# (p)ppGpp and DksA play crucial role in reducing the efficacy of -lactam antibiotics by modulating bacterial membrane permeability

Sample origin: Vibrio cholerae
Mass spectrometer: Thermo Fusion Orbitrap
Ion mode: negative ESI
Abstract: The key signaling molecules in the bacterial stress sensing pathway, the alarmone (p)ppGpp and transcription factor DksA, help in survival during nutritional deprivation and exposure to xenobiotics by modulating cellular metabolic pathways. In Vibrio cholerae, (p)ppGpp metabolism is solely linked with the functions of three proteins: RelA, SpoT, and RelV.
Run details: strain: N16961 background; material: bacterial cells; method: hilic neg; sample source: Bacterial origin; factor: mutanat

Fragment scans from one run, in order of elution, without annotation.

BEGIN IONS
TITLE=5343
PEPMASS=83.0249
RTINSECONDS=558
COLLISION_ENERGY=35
50.2432 100
53.1052 68
54.2567 70
55.9074 67
60.5026 76
60.5368 73
60.6649 86
71.3293 79
83.0246 85
END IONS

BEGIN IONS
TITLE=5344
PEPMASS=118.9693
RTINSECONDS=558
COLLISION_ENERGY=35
59.0135 100
END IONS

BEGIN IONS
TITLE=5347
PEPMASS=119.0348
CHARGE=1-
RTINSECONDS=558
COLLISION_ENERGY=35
59.0135 100
END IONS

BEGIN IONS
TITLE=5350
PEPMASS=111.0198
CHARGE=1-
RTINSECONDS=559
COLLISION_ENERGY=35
95.0560 46
111.0198 100
END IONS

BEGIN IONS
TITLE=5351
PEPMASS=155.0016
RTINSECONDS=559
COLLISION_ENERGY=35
59.0135 100
76.9695 2
END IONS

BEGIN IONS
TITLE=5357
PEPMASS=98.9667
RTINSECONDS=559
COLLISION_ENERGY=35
55.5822 19
57.6696 26
58.5929 21
59.0134 64
59.8651 18
60.8297 20
60.9926 100
68.6354 20
71.5599 21
83.6112 22
90.4299 21
94.1173 24
END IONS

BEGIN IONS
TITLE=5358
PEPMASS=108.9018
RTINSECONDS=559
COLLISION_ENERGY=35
53.7793 83
67.0297 100
70.8027 79
72.5461 100
93.4077 79
96.0078 92
END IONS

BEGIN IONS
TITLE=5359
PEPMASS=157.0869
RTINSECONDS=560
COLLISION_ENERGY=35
59.0135 100
END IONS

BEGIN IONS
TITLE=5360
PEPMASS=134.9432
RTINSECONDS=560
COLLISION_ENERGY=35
52.0634 39
59.0134 100
100.0713 43
102.0995 41
106.1017 39
112.8741 39
115.1249 43
130.1025 42
END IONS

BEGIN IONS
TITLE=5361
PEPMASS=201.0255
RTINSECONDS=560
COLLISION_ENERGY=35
50.1660 18
59.0135 100
60.4496 19
63.0184 18
63.3066 16
69.1858 16
72.6296 16
89.6962 16
98.5267 17
117.7999 18
167.5529 18
END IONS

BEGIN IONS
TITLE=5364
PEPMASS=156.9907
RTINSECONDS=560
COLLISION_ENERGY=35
59.0135 100
END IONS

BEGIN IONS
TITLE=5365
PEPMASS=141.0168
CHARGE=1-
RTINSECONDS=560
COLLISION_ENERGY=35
59.0135 100
END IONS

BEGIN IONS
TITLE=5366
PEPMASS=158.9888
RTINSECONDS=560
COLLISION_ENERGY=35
59.0135 100
60.0168 3
61.0176 5
END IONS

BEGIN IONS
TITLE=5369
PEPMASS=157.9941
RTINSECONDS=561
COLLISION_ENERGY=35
59.0135 100
60.0169 29
END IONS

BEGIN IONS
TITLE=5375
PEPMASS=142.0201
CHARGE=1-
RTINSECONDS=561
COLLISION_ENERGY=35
59.0135 100
60.0168 25
60.4935 5
72.6010 5
127.5591 5
137.7951 5
END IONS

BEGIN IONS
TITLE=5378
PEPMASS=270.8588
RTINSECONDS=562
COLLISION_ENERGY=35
53.4843 33
57.2768 32
58.7427 39
59.0134 70
69.7567 36
82.6236 41
92.1652 33
92.3218 39
170.9674 38
173.5549 100
180.7886 35
182.6112 36
221.5056 33
END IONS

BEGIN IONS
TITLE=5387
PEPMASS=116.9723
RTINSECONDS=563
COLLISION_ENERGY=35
51.0684 30
59.0134 100
63.0870 26
73.0288 31
74.1019 27
99.9251 41
110.8553 30
END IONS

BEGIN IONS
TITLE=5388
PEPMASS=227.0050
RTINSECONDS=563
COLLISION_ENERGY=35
59.0135 100
148.9727 11
166.9831 19
END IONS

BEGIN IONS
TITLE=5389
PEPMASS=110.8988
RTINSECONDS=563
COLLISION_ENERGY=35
56.6887 100
75.3520 88
101.0946 97
102.2679 97
END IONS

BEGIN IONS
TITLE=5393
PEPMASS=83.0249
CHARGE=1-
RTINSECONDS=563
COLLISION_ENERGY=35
65.3560 75
67.1278 80
68.5181 82
68.6917 85
70.2839 100
END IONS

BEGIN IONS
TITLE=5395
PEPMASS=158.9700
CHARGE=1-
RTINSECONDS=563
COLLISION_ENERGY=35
59.0135 100
60.0167 6
60.9927 3
61.0176 5
END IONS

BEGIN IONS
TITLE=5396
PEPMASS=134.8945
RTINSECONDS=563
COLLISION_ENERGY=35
54.9866 25
59.0134 59
63.9861 26
79.0859 25
99.9252 37
107.0359 30
134.8941 100
END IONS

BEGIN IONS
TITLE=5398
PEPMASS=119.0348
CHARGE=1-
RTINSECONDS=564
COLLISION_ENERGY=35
59.0135 100
END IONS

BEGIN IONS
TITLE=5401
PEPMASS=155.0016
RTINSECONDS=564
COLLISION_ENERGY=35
59.0135 100
76.9695 2
END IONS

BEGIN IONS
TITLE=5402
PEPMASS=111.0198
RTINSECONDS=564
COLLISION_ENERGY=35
50.1044 27
50.6617 27
54.7432 30
69.9417 31
73.2682 29
73.3818 30
80.6886 28
90.8834 32
111.0193 100
END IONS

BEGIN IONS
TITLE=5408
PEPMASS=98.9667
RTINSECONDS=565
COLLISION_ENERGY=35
59.0134 55
60.9926 100
75.0029 21
80.0440 21
END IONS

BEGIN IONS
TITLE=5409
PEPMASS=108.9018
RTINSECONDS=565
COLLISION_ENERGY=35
51.3142 75
52.0934 75
63.4186 88
66.3815 69
66.9029 66
77.9913 87
84.2154 100
86.1811 81
88.7084 75
98.5859 69
99.2221 70
END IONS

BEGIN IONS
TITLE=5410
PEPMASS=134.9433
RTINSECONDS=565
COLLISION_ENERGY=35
59.0134 100
99.9251 79
108.8908 45
131.0165 44
END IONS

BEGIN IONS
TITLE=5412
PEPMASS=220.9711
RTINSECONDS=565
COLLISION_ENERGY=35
59.0133 100
94.1140 38
136.8405 38
166.9829 63
END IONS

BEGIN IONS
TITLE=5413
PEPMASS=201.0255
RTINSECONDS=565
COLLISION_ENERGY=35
59.0135 100
69.9633 15
81.9438 15
101.8754 15
120.8452 18
127.0831 19
140.0270 17
159.1321 16
END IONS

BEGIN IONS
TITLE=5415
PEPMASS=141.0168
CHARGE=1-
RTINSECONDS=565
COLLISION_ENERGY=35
59.0135 100
END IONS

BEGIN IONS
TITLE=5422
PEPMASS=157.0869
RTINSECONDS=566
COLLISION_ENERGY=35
59.0135 100
END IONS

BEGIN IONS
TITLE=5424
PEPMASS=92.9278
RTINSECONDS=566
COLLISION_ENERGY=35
52.6972 64
59.0134 100
59.6945 56
65.0140 99
67.5760 64
78.7126 70
83.8311 63
END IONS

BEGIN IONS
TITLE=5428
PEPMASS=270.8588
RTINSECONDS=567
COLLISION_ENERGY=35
59.0134 100
81.9693 40
132.9461 62
135.9467 40
167.9900 39
168.9749 46
201.2433 43
214.0844 47
END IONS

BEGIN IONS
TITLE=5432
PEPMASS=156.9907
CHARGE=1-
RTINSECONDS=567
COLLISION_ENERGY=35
59.0135 100
END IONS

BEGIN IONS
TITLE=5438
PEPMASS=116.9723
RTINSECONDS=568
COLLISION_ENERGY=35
52.8856 37
55.5190 33
57.4290 40
59.0135 100
66.4113 35
73.7464 32
74.3494 36
76.0768 43
78.2864 37
84.1723 39
99.9252 57
END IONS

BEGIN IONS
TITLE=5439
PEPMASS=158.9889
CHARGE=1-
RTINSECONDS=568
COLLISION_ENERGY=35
59.0135 100
60.0167 3
60.9927 2
61.0176 6
END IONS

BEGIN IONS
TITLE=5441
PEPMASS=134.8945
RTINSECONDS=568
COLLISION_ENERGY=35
50.0062 28
59.0134 36
99.9253 28
134.8941 100
END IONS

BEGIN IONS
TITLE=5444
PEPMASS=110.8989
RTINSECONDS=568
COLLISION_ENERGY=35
53.3102 75
54.3961 75
55.2001 91
78.7728 100
83.3221 86
88.1159 85
93.0929 83
94.8396 83
109.2522 98
END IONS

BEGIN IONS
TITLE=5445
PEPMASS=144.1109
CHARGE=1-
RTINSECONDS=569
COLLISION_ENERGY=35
59.1657 33
61.9878 100
65.5553 35
70.7634 36
140.5528 43
144.1108 44
END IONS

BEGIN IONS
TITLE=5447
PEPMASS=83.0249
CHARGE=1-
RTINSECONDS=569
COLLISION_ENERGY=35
53.5126 58
57.3783 74
57.8084 59
62.2168 58
72.1253 63
83.0245 100
END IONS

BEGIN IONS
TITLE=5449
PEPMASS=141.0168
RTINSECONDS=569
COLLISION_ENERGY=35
59.0135 100
END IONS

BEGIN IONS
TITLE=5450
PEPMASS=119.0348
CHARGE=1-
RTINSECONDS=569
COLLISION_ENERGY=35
59.0135 100
END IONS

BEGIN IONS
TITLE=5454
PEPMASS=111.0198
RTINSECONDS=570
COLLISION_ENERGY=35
50.1000 45
85.4154 44
91.0707 48
111.0195 100
END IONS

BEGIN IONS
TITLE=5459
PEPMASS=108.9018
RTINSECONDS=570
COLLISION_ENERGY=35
58.9466 87
65.5767 76
66.9843 100
67.2910 92
67.3699 83
67.8091 85
70.1943 85
73.5389 83
END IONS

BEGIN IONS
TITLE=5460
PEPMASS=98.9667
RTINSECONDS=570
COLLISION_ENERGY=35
55.9633 21
59.0134 67
60.9927 100
65.9462 20
78.0637 25
END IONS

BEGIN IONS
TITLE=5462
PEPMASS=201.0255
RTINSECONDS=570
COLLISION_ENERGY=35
53.3101 16
56.5044 13
59.0135 100
63.1961 13
73.1418 13
93.6573 15
101.5160 14
105.5605 13
118.5148 15
165.7334 15
END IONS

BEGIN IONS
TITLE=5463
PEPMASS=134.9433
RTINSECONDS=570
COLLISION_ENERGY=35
59.0134 100
65.9332 44
72.9003 38
80.0051 45
99.9252 53
107.0905 41
113.0771 46
END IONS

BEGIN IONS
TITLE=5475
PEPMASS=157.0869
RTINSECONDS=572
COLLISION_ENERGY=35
59.0135 100
END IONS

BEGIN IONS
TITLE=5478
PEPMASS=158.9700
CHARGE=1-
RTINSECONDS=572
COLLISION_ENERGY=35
59.0135 100
60.0167 4
61.0177 3
END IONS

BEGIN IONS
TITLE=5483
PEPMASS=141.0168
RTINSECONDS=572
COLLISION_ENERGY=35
59.0135 100
END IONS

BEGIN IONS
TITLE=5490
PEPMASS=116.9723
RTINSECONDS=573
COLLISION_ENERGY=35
56.0126 33
59.0134 100
73.0291 41
75.0084 43
81.9974 29
111.8781 33
END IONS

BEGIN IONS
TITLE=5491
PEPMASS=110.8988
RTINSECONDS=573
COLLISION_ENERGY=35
51.2132 94
61.8447 74
70.6281 85
79.8372 98
100.6606 95
105.1562 100
END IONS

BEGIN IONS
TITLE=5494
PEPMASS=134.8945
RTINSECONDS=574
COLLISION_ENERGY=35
56.9193 34
59.0134 74
72.0566 36
99.9253 46
134.8942 100
END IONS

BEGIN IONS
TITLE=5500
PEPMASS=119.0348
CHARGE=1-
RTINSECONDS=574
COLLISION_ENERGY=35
59.0135 100
END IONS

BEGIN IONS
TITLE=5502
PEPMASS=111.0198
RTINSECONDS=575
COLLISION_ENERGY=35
55.5489 43
60.3523 52
62.7533 51
64.3842 36
79.0818 42
92.8673 42
106.3604 39
111.0195 100
END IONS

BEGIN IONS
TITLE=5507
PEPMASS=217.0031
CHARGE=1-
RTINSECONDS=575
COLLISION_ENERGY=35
59.0135 100
85.9757 9
124.9527 8
174.9917 21
END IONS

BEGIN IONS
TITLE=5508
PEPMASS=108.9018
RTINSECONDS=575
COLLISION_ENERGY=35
53.7083 79
53.8333 100
55.5620 85
60.2016 74
75.6732 78
81.3539 77
END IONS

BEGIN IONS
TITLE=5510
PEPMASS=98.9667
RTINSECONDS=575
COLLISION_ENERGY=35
51.7356 26
51.7482 25
59.0133 55
60.9926 100
68.7849 24
86.5121 25
89.4450 30
91.7705 24
END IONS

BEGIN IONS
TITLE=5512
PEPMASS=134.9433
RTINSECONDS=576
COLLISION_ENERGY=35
59.0134 100
99.9254 43
113.8606 37
END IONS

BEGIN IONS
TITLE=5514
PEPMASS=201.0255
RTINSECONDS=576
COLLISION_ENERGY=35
59.0135 100
62.9131 15
127.8470 17
165.7985 15
168.9936 15
END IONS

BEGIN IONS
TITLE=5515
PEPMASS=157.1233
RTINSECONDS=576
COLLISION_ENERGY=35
59.0135 100
END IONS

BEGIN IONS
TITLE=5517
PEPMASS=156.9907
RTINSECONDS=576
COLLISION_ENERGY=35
59.0135 100
END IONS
